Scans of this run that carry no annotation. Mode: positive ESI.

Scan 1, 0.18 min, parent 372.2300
ABUNDANT [> 50 %] | 89.060
LESS ABUNDANT [10–50 %] | 90.063	133.086	134.089
LOW ABUNDANCE [≤ 10 %] | 177.112	178.116	372.231

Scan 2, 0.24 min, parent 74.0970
ABUNDANT [> 50 %] | 71.030	74.097
LESS ABUNDANT [10–50 %] | 56.050	57.034	57.045	71.530	72.028
LOW ABUNDANCE [≤ 10 %] | 58.066	59.074	62.024

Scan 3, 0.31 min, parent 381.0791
ABUNDANT [> 50 %] | 181.010	313.051
LESS ABUNDANT [10–50 %] | 186.917	226.908	312.909	381.079
LOW ABUNDANCE [≤ 10 %] | 76.022	84.045	154.969	170.943	176.040	224.917	296.934	308.971	313.016	352.960

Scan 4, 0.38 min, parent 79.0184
ABUNDANT [> 50 %] | 56.965
LESS ABUNDANT [10–50 %] | 67.510
LOW ABUNDANCE [≤ 10 %] | 53.039	58.505	63.998	76.516	79.022

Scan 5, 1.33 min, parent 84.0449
ABUNDANT [> 50 %] | 84.045
LESS ABUNDANT [10–50 %] | 56.050
LOW ABUNDANCE [≤ 10 %] | 72.028

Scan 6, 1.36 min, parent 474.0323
ABUNDANT [> 50 %] | 451.016
LESS ABUNDANT [10–50 %] | 433.005	469.026

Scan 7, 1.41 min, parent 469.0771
ABUNDANT [> 50 %] | 261.010	279.020
LESS ABUNDANT [10–50 %] | 349.077	447.045
LOW ABUNDANCE [≤ 10 %] | 105.070	224.990	242.998	297.032	348.041	367.088	429.034	445.997	451.018

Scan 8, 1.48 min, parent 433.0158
ABUNDANT [> 50 %] | 246.980
LESS ABUNDANT [10–50 %] | 69.994	105.070	200.237
LOW ABUNDANCE [≤ 10 %] | 201.240	265.003	317.012

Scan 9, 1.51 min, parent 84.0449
ABUNDANT [> 50 %] | 84.045
LESS ABUNDANT [10–50 %] | 56.050

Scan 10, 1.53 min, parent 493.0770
ABUNDANT [> 50 %] | 279.020
LESS ABUNDANT [10–50 %] | 186.025	261.010	349.077	367.090	447.042
LOW ABUNDANCE [≤ 10 %] | 105.070	187.009	283.991	297.031	469.991

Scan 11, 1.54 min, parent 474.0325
ABUNDANT [> 50 %] | 451.016
LESS ABUNDANT [10–50 %] | 433.005	469.027

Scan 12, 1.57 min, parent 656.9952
ABUNDANT [> 50 %] | 231.006
LESS ABUNDANT [10–50 %] | 246.980	656.996

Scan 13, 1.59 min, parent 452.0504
ABUNDANT [> 50 %] | 279.020
LESS ABUNDANT [10–50 %] | 261.010	349.077	367.088
LOW ABUNDANCE [≤ 10 %] | 56.965	197.048	297.031

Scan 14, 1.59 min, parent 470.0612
ABUNDANT [> 50 %] | 279.020
LESS ABUNDANT [10–50 %] | 261.010	349.077	367.088
LOW ABUNDANCE [≤ 10 %] | 56.965	197.048	262.014	280.023	297.032	350.080	429.035	447.048

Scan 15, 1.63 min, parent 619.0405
ABUNDANT [> 50 %] | 451.016
LESS ABUNDANT [10–50 %] | 433.005	469.026

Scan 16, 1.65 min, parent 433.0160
ABUNDANT [> 50 %] | 246.980
LESS ABUNDANT [10–50 %] | 105.070
LOW ABUNDANCE [≤ 10 %] | 200.237	283.015

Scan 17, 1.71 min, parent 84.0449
ABUNDANT [> 50 %] | 84.045
LESS ABUNDANT [10–50 %] | 56.050
LOW ABUNDANCE [≤ 10 %] | 72.028

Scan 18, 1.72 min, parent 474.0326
ABUNDANT [> 50 %] | 451.016
LESS ABUNDANT [10–50 %] | 433.005	469.027

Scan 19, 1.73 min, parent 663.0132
ABUNDANT [> 50 %] | 231.006	246.979	454.996
LESS ABUNDANT [10–50 %] | 200.237	439.022
LOW ABUNDANCE [≤ 10 %] | 201.241

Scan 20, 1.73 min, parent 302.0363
ABUNDANT [> 50 %] | 279.020
LESS ABUNDANT [10–50 %] | 261.010	284.026	302.036
LOW ABUNDANCE [≤ 10 %] | 56.965	105.070	181.016	197.048	297.031

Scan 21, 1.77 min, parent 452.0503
ABUNDANT [> 50 %] | 261.010	279.020
LESS ABUNDANT [10–50 %] | 349.077	367.088
LOW ABUNDANCE [≤ 10 %] | 56.965	197.048	297.031

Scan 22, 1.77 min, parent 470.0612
ABUNDANT [> 50 %] | 261.010	279.020
LESS ABUNDANT [10–50 %] | 349.077	447.047
LOW ABUNDANCE [≤ 10 %] | 56.965	197.049	224.987	280.024	297.031	350.081	367.087	429.035

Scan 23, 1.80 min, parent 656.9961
ABUNDANT [> 50 %] | 231.006
LESS ABUNDANT [10–50 %] | 246.979	656.994

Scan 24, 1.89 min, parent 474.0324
ABUNDANT [> 50 %] | 451.016
LESS ABUNDANT [10–50 %] | 433.005	469.027

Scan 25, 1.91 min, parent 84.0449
ABUNDANT [> 50 %] | 84.045
LESS ABUNDANT [10–50 %] | 56.050

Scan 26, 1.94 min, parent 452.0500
ABUNDANT [> 50 %] | 279.020
LESS ABUNDANT [10–50 %] | 261.010	349.077	367.088
LOW ABUNDANCE [≤ 10 %] | 56.965	197.048	297.031	447.044

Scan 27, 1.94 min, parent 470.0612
ABUNDANT [> 50 %] | 261.010	279.020
LESS ABUNDANT [10–50 %] | 349.077	447.047
LOW ABUNDANCE [≤ 10 %] | 56.965	197.049	224.987	280.023	297.030	350.080	367.087	429.035

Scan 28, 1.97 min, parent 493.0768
ABUNDANT [> 50 %] | 261.010	279.020
LESS ABUNDANT [10–50 %] | 349.077	367.088	447.044
LOW ABUNDANCE [≤ 10 %] | 56.965	197.048	297.031	429.033

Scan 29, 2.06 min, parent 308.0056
ABUNDANT [> 50 %] | 279.020	280.023	284.990	308.006
LESS ABUNDANT [10–50 %] | 105.070	219.013	261.010	262.013	285.028	303.039
LOW ABUNDANCE [≤ 10 %] | 56.965	116.966	187.009	198.052	210.025	216.997	221.029	266.980

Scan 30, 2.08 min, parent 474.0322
ABUNDANT [> 50 %] | 451.016
LESS ABUNDANT [10–50 %] | 433.005	469.026
LOW ABUNDANCE [≤ 10 %] | 474.034

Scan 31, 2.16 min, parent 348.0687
ABUNDANT [> 50 %] | 136.062	279.020
LESS ABUNDANT [10–50 %] | 261.010	284.026	302.036
LOW ABUNDANCE [≤ 10 %] | 97.029	197.048	348.069

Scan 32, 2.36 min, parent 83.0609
ABUNDANT [> 50 %] | 55.055	83.061
LOW ABUNDANCE [≤ 10 %] | 53.039	55.019

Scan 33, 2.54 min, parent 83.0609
ABUNDANT [> 50 %] | 55.055	83.061

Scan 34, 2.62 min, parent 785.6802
ABUNDANT [> 50 %] | 230.247
LESS ABUNDANT [10–50 %] | 58.066	459.488
LOW ABUNDANCE [≤ 10 %] | 62.061

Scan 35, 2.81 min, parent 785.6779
ABUNDANT [> 50 %] | 230.247
LESS ABUNDANT [10–50 %] | 58.066	459.488
LOW ABUNDANCE [≤ 10 %] | 62.061

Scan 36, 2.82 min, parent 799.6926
ABUNDANT [> 50 %] | 230.247
LESS ABUNDANT [10–50 %] | 58.066	459.488
LOW ABUNDANCE [≤ 10 %] | 62.061	184.073

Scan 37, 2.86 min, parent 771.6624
ABUNDANT [> 50 %] | 230.247
LESS ABUNDANT [10–50 %] | 58.066	459.488
LOW ABUNDANCE [≤ 10 %] | 62.061

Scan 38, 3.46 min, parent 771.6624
ABUNDANT [> 50 %] | 230.247
LESS ABUNDANT [10–50 %] | 58.066	459.488
LOW ABUNDANCE [≤ 10 %] | 62.061	184.073

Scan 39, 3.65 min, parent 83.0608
ABUNDANT [> 50 %] | 56.050	83.061
LESS ABUNDANT [10–50 %] | 55.055

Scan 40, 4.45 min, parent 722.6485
ABUNDANT [> 50 %] | 89.060	133.086	327.200
LESS ABUNDANT [10–50 %] | 177.112	184.073
LOW ABUNDANCE [≤ 10 %] | 221.138	239.148	283.174	722.649

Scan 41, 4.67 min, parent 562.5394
ABUNDANT [> 50 %] | 89.060	195.122
LESS ABUNDANT [10–50 %] | 133.086
LOW ABUNDANCE [≤ 10 %] | 57.071	107.071	151.096	177.112

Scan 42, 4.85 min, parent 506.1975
ABUNDANT [> 50 %] | 442.155	460.165	465.171
LESS ABUNDANT [10–50 %] | 116.972	116.984	131.000	191.036	194.024	205.052	218.060	232.075	246.091	260.107	297.008	311.024	419.139	424.143	437.149

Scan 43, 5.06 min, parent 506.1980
ABUNDANT [> 50 %] | 442.155	460.166	465.171
LESS ABUNDANT [10–50 %] | 116.972	116.985	131.000	191.037	193.016	194.024	205.052	218.060	232.075	246.091	260.107	297.009	419.139	424.143	437.150

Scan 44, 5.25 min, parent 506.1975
ABUNDANT [> 50 %] | 442.155	460.165	465.171
LESS ABUNDANT [10–50 %] | 116.972	116.985	131.000	140.000	191.037	194.024	205.052	208.039	218.059	232.076	246.091	260.107	419.139	424.143	437.150

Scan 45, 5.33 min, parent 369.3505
ABUNDANT [> 50 %] | 147.117	369.350
LESS ABUNDANT [10–50 %] | 67.055	69.070	81.070	83.086	93.070	95.086	105.070	107.086	109.101	119.086	121.101	133.101	135.117	149.132	161.132	175.148

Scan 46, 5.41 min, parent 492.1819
ABUNDANT [> 50 %] | 428.139	446.150	451.155
LESS ABUNDANT [10–50 %] | 116.972	116.985	131.000	181.015	191.037	193.016	194.024	205.052	208.039	217.054	218.060	232.075	246.091	410.127	423.135

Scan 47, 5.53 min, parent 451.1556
ABUNDANT [> 50 %] | 89.060	116.972	428.139	446.150	451.155
LESS ABUNDANT [10–50 %] | 116.985	131.000	133.086	181.015	193.016	194.024	205.052	218.060	232.076	246.090	283.175	410.128	423.134

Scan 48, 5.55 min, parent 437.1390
ABUNDANT [> 50 %] | 414.123	432.134	437.140
LESS ABUNDANT [10–50 %] | 89.060	116.972	116.984	131.000	180.007	181.015	191.036	193.015	194.024	205.052	218.060	219.067	232.076	396.110	409.117

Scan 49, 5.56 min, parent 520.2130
ABUNDANT [> 50 %] | 184.073	456.171	474.182	479.186
LESS ABUNDANT [10–50 %] | 116.972	116.985	131.000	143.000	191.036	194.024	218.060	232.076	246.091	260.107	274.122	433.156	438.159	451.165

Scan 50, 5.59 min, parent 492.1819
ABUNDANT [> 50 %] | 428.139	446.150	451.155
LESS ABUNDANT [10–50 %] | 116.972	116.985	131.000	140.000	181.015	191.037	193.016	194.023	205.052	218.060	232.075	246.091	260.106	410.128	423.134

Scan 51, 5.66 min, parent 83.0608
ABUNDANT [> 50 %] | 83.061
LESS ABUNDANT [10–50 %] | 55.055	56.050
LOW ABUNDANCE [≤ 10 %] | 71.010

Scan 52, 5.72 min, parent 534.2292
ABUNDANT [> 50 %] | 465.181	470.185	488.197	493.202
LESS ABUNDANT [10–50 %] | 116.972	116.985	131.000	143.000	191.037	194.024	218.060	232.076	286.988	297.008	311.025	429.159	447.170	452.177

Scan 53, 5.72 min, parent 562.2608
ABUNDANT [> 50 %] | 498.218	516.226	521.234
LESS ABUNDANT [10–50 %] | 116.985	131.000	184.073	231.067	274.122	329.034	343.050	357.067	475.197	480.208	493.210	516.069
LOW ABUNDANCE [≤ 10 %] | 89.060	245.084	439.179

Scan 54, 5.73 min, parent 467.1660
ABUNDANT [> 50 %] | 439.145	444.151	462.162	467.168
LESS ABUNDANT [10–50 %] | 118.965	118.977	132.993	193.029	196.016	207.048	220.055	234.071	262.101	299.004	313.019	403.123	421.135	426.139

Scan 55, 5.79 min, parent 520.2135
ABUNDANT [> 50 %] | 456.171	474.181	479.187
LESS ABUNDANT [10–50 %] | 116.972	116.985	131.000	143.000	194.023	218.060	232.075	246.091	260.106	297.008	311.024	415.143	433.154	438.160	451.165

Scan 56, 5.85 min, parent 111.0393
ABUNDANT [> 50 %] | 88.005
LESS ABUNDANT [10–50 %] | 97.010
LOW ABUNDANCE [≤ 10 %] | 78.999

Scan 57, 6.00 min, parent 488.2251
ABUNDANT [> 50 %] | 401.166	419.177
LESS ABUNDANT [10–50 %] | 258.994	277.005	365.142	383.155	424.184	442.193
LOW ABUNDANCE [≤ 10 %] | 260.002	278.012	406.170	437.187

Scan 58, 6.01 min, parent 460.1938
ABUNDANT [> 50 %] | 391.145
LESS ABUNDANT [10–50 %] | 258.995	277.005	373.135	396.151	409.155	414.161
LOW ABUNDANCE [≤ 10 %] | 91.055	278.012	337.111	355.123	437.128

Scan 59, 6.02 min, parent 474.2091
ABUNDANT [> 50 %] | 387.151	405.161
LESS ABUNDANT [10–50 %] | 258.994	277.005	351.127	369.138	410.167	423.172	428.177
LOW ABUNDANCE [≤ 10 %] | 91.055	278.013	392.154

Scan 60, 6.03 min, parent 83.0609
ABUNDANT [> 50 %] | 83.061
LESS ABUNDANT [10–50 %] | 55.055
LOW ABUNDANCE [≤ 10 %] | 53.039

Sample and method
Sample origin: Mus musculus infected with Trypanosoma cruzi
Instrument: q-exactive plus
Study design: Left ventricles from mice chronically infected with Trypanosoma cruzi and from uninfected controls were divided into inner and outer wall sections. The study maps metabolite distribution across the ventricular wall in infected versus control hearts.
This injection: treatment: Trypanosoma cruzi infection; material: left ventricle, outer wall; health: chronic Chagas disease
Data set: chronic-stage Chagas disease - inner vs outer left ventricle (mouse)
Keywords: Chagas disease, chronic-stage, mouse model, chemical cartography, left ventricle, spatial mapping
